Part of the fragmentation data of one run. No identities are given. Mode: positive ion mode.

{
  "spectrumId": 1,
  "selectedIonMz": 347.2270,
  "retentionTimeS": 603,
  "mzs": [246.1203,301.2733,229.0909,152.0447,97.1025,143.9626,86.0980,191.1292,103.0556,153.1269,288.0963,137.0943,277.2428,109.1055,270.1522,330.2027,167.0548,209.1588],
  "intensities": [100,91,84,80,76,76,71,67,56,53,53,51,51,49,49,49,47,47]
}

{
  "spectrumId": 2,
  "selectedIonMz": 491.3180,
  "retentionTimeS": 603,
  "mzs": [365.1538,365.1352,403.3152,256.1880,168.1452,271.1255,367.1361,409.2157,429.3421,177.1676,313.1619,375.2516,135.1218,383.1661,364.2354,95.0909,410.2164,293.7559],
  "intensities": [100,61,52,49,45,44,38,38,35,34,34,33,31,31,30,29,29,28]
}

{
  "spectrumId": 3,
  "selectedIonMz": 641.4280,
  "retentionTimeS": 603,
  "mzs": [227.1975,227.2084,459.7857,197.1885,595.3667,227.1268,214.1496,597.6187,254.1161,133.0890,345.1797,228.2148,641.4282,409.1235,442.8224,609.2471,133.0985,190.0556],
  "intensities": [100,67,21,16,16,14,13,12,11,10,10,9,9,9,8,8,8,8]
}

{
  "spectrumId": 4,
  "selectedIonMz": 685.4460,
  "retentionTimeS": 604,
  "mzs": [227.2007,371.1642,227.2255,437.3944,133.0861,247.1565,337.2435,371.1836,228.2048,406.1955,371.1476,339.0898,109.1093,372.1605,223.0920,552.7733,583.7784,636.3928],
  "intensities": [100,45,16,13,13,13,12,11,9,8,8,8,7,7,7,6,6,6]
}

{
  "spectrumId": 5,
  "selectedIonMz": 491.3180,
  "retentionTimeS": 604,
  "mzs": [369.1464,95.0514,368.1722,371.1709,309.2037,410.1705,365.1422,369.1301,409.2229,297.2296,364.2468,219.1706,368.1540,265.1807,237.0751,369.9075,421.2150,225.0800],
  "intensities": [100,71,52,47,44,42,39,35,34,33,32,31,29,29,28,27,27,27]
}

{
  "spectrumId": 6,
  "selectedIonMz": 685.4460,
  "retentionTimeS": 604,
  "mzs": [227.2016,371.1661,133.0867,319.2328,618.9088,577.9124,133.0997,245.1393,487.2761,516.3283,615.3493,413.1300,223.1873,347.1945,441.2163,443.2022,332.1706,627.2283],
  "intensities": [100,52,25,16,13,13,12,11,11,11,11,10,9,8,8,8,8,8]
}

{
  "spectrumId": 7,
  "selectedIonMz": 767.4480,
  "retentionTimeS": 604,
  "mzs": [767.4550,553.3093,419.3405,745.3787,707.3862,123.0795,728.3251,463.0007,336.2562,419.2259,330.1873,277.1811,663.3536,714.8310,641.5892,731.3521,293.1701,522.9244],
  "intensities": [100,18,9,9,8,7,6,6,5,5,5,5,5,4,4,4,4,4]
}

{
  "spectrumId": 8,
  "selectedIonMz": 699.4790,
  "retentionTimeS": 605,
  "mzs": [101.0598,136.0908,381.1926,410.2556,699.4777,101.0691,663.8198,138.1098,159.1098,618.1891,568.2710,629.8392,629.8788,144.0729,378.8663,371.1581,659.3531,662.2887],
  "intensities": [100,27,17,16,16,15,14,13,12,12,11,11,11,10,10,9,9,9]
}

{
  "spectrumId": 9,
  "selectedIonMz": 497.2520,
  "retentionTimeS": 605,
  "mzs": [371.1725,371.1583,127.1139,262.1800,85.1036,392.1887,133.0830,387.1305,255.2637,487.4702,438.6858,172.1436,253.1724,414.1798,57.0645,283.1878,176.1076,379.3184],
  "intensities": [100,72,43,41,40,39,37,35,34,34,33,32,32,32,31,30,28,28]
}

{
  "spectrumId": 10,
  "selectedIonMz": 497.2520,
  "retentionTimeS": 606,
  "mzs": [371.1665,257.1685,251.1723,288.1858,168.0260,183.0982,153.0923,185.1314,377.7104,474.7159,133.9835,149.1358,303.2047,123.0403,133.0969,139.0990,372.1584,447.2489],
  "intensities": [100,48,35,32,29,27,24,24,24,24,22,21,19,18,18,18,18,18]
}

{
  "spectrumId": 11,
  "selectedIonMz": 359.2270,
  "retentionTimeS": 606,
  "mzs": [284.2126,359.2291,319.2278,318.2102,319.2013,116.0716,211.1046,273.9889,299.1416,330.2453,268.3031,137.1342,149.1273,236.1378,318.2471,99.0873,128.0704,160.0739],
  "intensities": [100,95,78,72,72,61,56,52,50,50,48,44,44,44,44,43,43,43]
}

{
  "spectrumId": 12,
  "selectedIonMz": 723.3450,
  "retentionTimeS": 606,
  "mzs": [723.3533,583.4724,376.2617,570.3217,641.9338,693.3535,594.9653,188.1001,431.3178,252.1994,415.2732,248.8696,358.1372,577.2855,173.1459,192.1201,219.1308,310.1848],
  "intensities": [100,5,5,3,2,2,2,2,2,2,2,2,2,2,2,2,2,2]
}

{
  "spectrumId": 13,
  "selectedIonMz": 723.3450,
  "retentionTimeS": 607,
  "mzs": [389.3177,625.3215,437.2964,241.1647,367.2166,213.0954,629.2339,593.3151,210.0855,696.3912,209.1056,696.9481,600.9852,165.0794,705.5721,263.1616,634.3696,708.0364],
  "intensities": [100,88,76,68,68,64,60,56,54,54,53,53,50,46,44,42,42,42]
}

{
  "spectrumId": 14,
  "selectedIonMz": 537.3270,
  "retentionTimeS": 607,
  "mzs": [371.1673,190.0513,423.3133,237.1527,159.9961,431.3896,380.2941,396.3948,419.2706,265.1520,383.3084,373.1507,375.2053,419.4177,452.2936,327.1518,134.0985,248.1152],
  "intensities": [100,69,54,51,48,45,44,44,43,41,40,37,37,37,35,32,31,30]
}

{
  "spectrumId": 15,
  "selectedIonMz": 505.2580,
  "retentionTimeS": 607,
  "mzs": [383.1197,424.1483,232.0738,381.1022,218.0632,321.1862,299.0234,353.0749,155.0872,353.2047,382.1205],
  "intensities": [100,52,8,8,6,5,5,4,4,4,3]
}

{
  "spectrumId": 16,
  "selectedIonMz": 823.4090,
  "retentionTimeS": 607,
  "mzs": [823.4079,475.3491,371.1699,551.2646,293.2142,777.3809,780.4235,602.8140,737.3172,228.0701,649.2237,147.0631,361.1760,579.3291,179.1142,547.3746,661.4561,770.4688],
  "intensities": [100,5,5,4,4,4,3,3,3,3,2,2,2,2,2,2,2,2]
}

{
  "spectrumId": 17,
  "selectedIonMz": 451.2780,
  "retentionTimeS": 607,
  "mzs": [371.1600,371.1786,235.1242,193.1320,269.1712,363.3013,148.1133,435.1989,212.0672,153.1007,282.2355,185.0455,377.3065,224.1058,235.1706,329.1672,107.0849,394.2506],
  "intensities": [100,19,8,7,6,6,6,6,5,5,5,5,4,4,4,4,4,4]
}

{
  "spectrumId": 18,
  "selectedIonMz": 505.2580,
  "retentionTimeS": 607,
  "mzs": [383.1171,424.1451,381.1086,218.0565,331.1721,281.1026,271.1313,505.2640,381.0949,413.2365,324.3284,229.0572,447.3529,341.0715,325.0387,335.2056,384.1255,299.0287],
  "intensities": [100,47,10,10,7,7,6,5,5,4,4,4,4,4,4,4,3,3]
}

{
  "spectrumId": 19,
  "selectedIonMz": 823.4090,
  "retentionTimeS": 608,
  "mzs": [720.4055,604.2952,782.3541,265.1111,610.4041,419.2735,378.6682,491.3232,250.1626,546.2792,637.4291,801.1010,425.1837,625.3687,207.1060,543.1815,695.8999,703.7122],
  "intensities": [100,96,89,87,87,70,61,61,54,54,54,54,52,52,50,50,50,50]
}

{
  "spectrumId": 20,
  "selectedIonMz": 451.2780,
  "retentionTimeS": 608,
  "mzs": [371.1720,371.1550,114.0698,95.0889,353.2037,391.2767,121.1002,273.1258,179.0643,375.1893,211.0526,412.2025,97.1071,433.2823,331.3169,379.2448,352.2391,263.1478],
  "intensities": [100,82,7,6,6,6,5,5,5,5,4,4,4,4,4,4,4,4]
}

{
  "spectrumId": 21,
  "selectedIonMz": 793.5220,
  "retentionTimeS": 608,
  "mzs": [793.5328,713.3339,151.0473,517.3244,733.2948,693.4676,742.3994,621.8143,673.9474,688.9964,776.3223,420.2588,240.1658,540.1712,634.6274,736.2960,775.4286,328.1834],
  "intensities": [100,36,7,5,5,5,5,4,4,4,4,4,4,4,4,4,4,3]
}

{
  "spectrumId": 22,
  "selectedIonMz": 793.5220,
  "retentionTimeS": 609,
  "mzs": [793.5148,713.3141,748.3779,653.3578,713.3434,537.2289,773.3919,419.2601,211.0951,642.1372,772.9353,101.0730,542.1757,740.8702,775.4267,280.1655,136.0795,387.1292],
  "intensities": [100,30,12,12,12,9,8,8,7,7,6,6,6,5,5,5,5,5]
}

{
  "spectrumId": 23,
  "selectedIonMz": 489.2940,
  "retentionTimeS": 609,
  "mzs": [366.1519,489.2985,371.1583,365.1634,367.1607,367.1447,366.1365,365.1460,365.1293,374.2399,250.0849,408.1809,256.1687,471.3102,222.1704,373.1915,351.2123,162.1306],
  "intensities": [100,48,33,31,25,25,23,21,19,15,14,12,11,10,10,10,9,9]
}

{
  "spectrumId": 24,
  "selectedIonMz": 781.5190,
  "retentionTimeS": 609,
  "mzs": [781.5167,608.8047,371.1645,589.8871,699.3409,699.3624,720.0509,321.1682,563.5126,364.2929,207.1339,99.0908,245.0992,334.1462,736.9493,352.2608,375.2244,377.2057],
  "intensities": [100,12,11,11,8,7,6,6,6,5,5,5,5,5,4,4,4,4]
}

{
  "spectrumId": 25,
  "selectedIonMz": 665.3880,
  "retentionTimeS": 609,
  "mzs": [403.2238,471.1464,437.2844,184.0680,133.0862,123.0502,370.2639,400.2785,482.2285,628.7078,425.2851,557.3720,472.3720,607.2694,460.4090,625.3315,406.0773,658.3165],
  "intensities": [100,77,68,67,63,60,60,60,58,58,54,54,53,53,51,51,47,47]
}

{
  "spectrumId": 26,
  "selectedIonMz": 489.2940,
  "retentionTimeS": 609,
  "mzs": [366.1461,367.1501,365.1535,425.3607,448.3023,471.3346,275.2210,367.1329,472.3143,427.3368,436.2497,105.0688,416.7639,155.0055,271.1773,429.2985,374.3191,331.2536],
  "intensities": [100,30,19,15,9,8,8,8,8,8,7,7,6,6,6,6,6,6]
}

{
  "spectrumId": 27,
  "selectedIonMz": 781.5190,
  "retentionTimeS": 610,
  "mzs": [640.9976,242.1293,341.2278,590.7969,655.8348,311.1569,700.3875,717.5421,456.1641,371.1982,470.2997,744.3938,321.2363,697.5278,335.1794,575.0469,740.7410,125.0083],
  "intensities": [100,89,44,44,43,41,41,41,40,39,39,39,37,37,36,36,36,34]
}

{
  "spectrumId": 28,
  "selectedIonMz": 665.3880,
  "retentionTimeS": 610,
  "mzs": [665.3908,469.2908,637.3810,344.3208,474.3441,387.1367,556.2435,439.1711,554.2344,364.2073,351.2696,371.1658,583.2238,317.1767,566.8349,563.9561,563.0823,626.3483],
  "intensities": [100,58,57,56,38,29,29,25,25,24,24,23,20,20,18,17,15,14]
}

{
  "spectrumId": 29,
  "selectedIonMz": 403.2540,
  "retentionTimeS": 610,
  "mzs": [235.1360,159.1203,321.2978,370.3028,403.2563,321.2313,357.2413,217.0633,176.1090,313.1894,345.2446,291.1208,111.0805,244.1077,247.1493,123.0420,359.2993,265.1609],
  "intensities": [100,96,85,83,81,78,78,69,67,67,67,61,57,57,54,52,52,46]
}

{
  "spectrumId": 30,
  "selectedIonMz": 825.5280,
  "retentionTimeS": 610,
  "mzs": [668.3383,611.4142,809.6448,761.7100,530.6876,336.1391,699.3766,616.3415,589.2312,772.4084,363.2203,697.4984,253.1073,269.1419,627.2781,668.3879,295.1694,396.1539],
  "intensities": [100,84,82,61,55,52,48,45,42,42,40,40,39,37,37,37,36,36]
}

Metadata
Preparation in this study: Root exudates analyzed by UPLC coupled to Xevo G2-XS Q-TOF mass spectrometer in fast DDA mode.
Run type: pooled QC
Study: CoverCrop RootExudates LCMS/MS DDA
